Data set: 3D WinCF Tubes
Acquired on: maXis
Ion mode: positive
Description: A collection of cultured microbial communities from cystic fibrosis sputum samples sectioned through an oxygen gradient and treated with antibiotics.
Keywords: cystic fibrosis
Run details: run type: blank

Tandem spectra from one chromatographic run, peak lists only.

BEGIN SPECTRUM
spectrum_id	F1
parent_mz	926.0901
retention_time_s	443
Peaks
1) 132.086: 12
2) 337.269: 14
3) 406.834: 9
4) 571.237: 9
5) 600.504: 10
6) 777.482: 10
7) 904.658: 10
8) 922.009: 100
9) 922.581: 11
10) 923.022: 26
END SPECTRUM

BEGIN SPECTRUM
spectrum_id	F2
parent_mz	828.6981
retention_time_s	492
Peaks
1) 67.985: 7
2) 168.033: 7
3) 184.071: 100
4) 264.268: 13
5) 302.084: 6
6) 324.365: 7
7) 341.870: 7
8) 576.556: 7
9) 619.633: 10
10) 649.628: 7
END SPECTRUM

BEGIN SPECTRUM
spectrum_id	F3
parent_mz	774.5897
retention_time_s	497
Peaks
1) 86.093: 13
2) 184.072: 100
3) 184.107: 14
4) 185.081: 13
5) 232.023: 14
6) 320.905: 12
7) 373.992: 12
8) 574.520: 12
9) 633.580: 43
10) 661.616: 13
END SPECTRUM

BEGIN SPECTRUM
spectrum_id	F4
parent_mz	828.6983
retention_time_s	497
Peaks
1) 86.091: 8
2) 115.073: 8
3) 162.883: 7
4) 183.985: 11
5) 184.072: 100
6) 211.045: 7
7) 233.096: 8
8) 282.276: 7
9) 632.661: 8
10) 648.650: 12
END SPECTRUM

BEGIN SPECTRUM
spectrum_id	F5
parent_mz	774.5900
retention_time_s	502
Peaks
1) 140.995: 13
2) 174.164: 14
3) 184.073: 100
4) 205.117: 12
5) 217.006: 12
6) 331.236: 12
7) 519.261: 13
8) 603.537: 13
9) 633.581: 16
10) 634.592: 17
END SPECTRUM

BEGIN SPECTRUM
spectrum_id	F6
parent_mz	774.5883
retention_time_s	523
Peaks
1) 168.167: 10
2) 179.039: 13
3) 184.072: 100
4) 184.106: 11
5) 208.000: 11
6) 264.265: 11
7) 368.824: 11
8) 445.977: 11
9) 633.592: 28
10) 772.546: 11
END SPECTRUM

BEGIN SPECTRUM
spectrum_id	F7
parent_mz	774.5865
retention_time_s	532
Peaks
1) 109.104: 14
2) 178.093: 10
3) 184.072: 100
4) 185.080: 14
5) 195.002: 31
6) 222.951: 10
7) 264.272: 11
8) 623.341: 10
9) 631.559: 10
10) 633.579: 10
END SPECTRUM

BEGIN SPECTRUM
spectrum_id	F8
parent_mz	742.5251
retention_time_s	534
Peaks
1) 45.957: 14
2) 118.045: 14
3) 164.004: 18
4) 179.182: 14
5) 184.074: 44
6) 285.337: 16
7) 577.513: 19
8) 600.493: 18
9) 603.533: 100
10) 605.550: 25
END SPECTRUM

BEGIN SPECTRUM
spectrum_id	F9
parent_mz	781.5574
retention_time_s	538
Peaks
1) 146.984: 20
2) 184.071: 100
3) 457.052: 15
4) 598.476: 28
5) 599.502: 19
6) 639.500: 15
7) 721.470: 30
8) 722.531: 17
9) 723.481: 19
10) 725.508: 16
END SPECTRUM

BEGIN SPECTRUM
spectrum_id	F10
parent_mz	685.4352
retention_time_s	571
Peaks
1) 117.086: 23
2) 125.067: 14
3) 129.065: 16
4) 149.141: 14
5) 184.072: 14
6) 189.161: 17
7) 233.169: 14
8) 325.777: 15
9) 617.512: 14
10) 685.432: 100
END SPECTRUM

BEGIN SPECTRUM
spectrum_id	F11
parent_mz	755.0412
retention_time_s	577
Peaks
1) 87.042: 21
2) 90.086: 17
3) 161.112: 16
4) 175.132: 22
5) 184.071: 100
6) 186.119: 17
7) 302.695: 17
8) 525.385: 17
9) 563.504: 17
10) 639.495: 28
END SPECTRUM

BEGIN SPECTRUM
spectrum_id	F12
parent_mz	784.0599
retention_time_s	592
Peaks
1) 175.132: 36
2) 184.071: 100
3) 185.079: 24
4) 186.075: 19
5) 186.120: 24
6) 483.354: 15
7) 603.518: 17
8) 639.493: 18
9) 724.507: 16
10) 780.563: 27
END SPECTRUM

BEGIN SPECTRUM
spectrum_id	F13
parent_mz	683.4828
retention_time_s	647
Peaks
1) 117.086: 10
2) 144.117: 10
3) 188.098: 12
4) 206.195: 12
5) 495.436: 11
6) 538.374: 10
7) 551.325: 18
8) 615.494: 100
9) 616.495: 47
10) 617.500: 12
END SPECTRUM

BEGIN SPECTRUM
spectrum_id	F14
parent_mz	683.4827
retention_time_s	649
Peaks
1) 87.040: 9
2) 90.973: 14
3) 205.103: 7
4) 313.288: 7
5) 341.308: 8
6) 615.493: 100
7) 616.497: 28
8) 617.503: 9
9) 663.466: 8
10) 681.617: 7
END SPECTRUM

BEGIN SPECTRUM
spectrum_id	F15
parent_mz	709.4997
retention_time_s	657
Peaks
1) 184.072: 13
2) 234.120: 14
3) 375.958: 12
4) 412.349: 13
5) 521.501: 13
6) 537.492: 13
7) 641.511: 100
8) 642.510: 44
9) 643.512: 23
10) 662.243: 12
END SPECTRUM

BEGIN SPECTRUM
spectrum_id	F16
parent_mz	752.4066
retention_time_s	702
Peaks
1) 109.103: 25
2) 146.978: 20
3) 185.161: 19
4) 558.933: 21
5) 688.625: 19
6) 709.380: 100
7) 709.472: 23
8) 710.380: 59
9) 711.384: 42
10) 712.384: 54
END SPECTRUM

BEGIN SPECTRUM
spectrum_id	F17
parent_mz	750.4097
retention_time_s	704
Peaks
1) 257.190: 15
2) 282.164: 16
3) 483.372: 15
4) 691.516: 13
5) 709.383: 100
6) 710.385: 35
7) 711.381: 48
8) 747.496: 14
9) 747.593: 16
10) 748.501: 20
END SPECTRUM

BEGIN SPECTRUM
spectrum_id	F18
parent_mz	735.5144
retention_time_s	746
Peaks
1) 184.075: 30
2) 232.905: 12
3) 279.248: 13
4) 301.004: 12
5) 348.937: 12
6) 395.383: 13
7) 667.528: 100
8) 667.673: 12
9) 668.530: 79
10) 669.537: 19
END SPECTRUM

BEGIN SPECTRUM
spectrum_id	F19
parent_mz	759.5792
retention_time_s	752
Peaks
1) 78.972: 12
2) 132.979: 11
3) 184.072: 100
4) 260.179: 13
5) 370.866: 11
6) 503.346: 12
7) 629.560: 11
8) 756.558: 14
9) 757.598: 13
10) 757.636: 14
END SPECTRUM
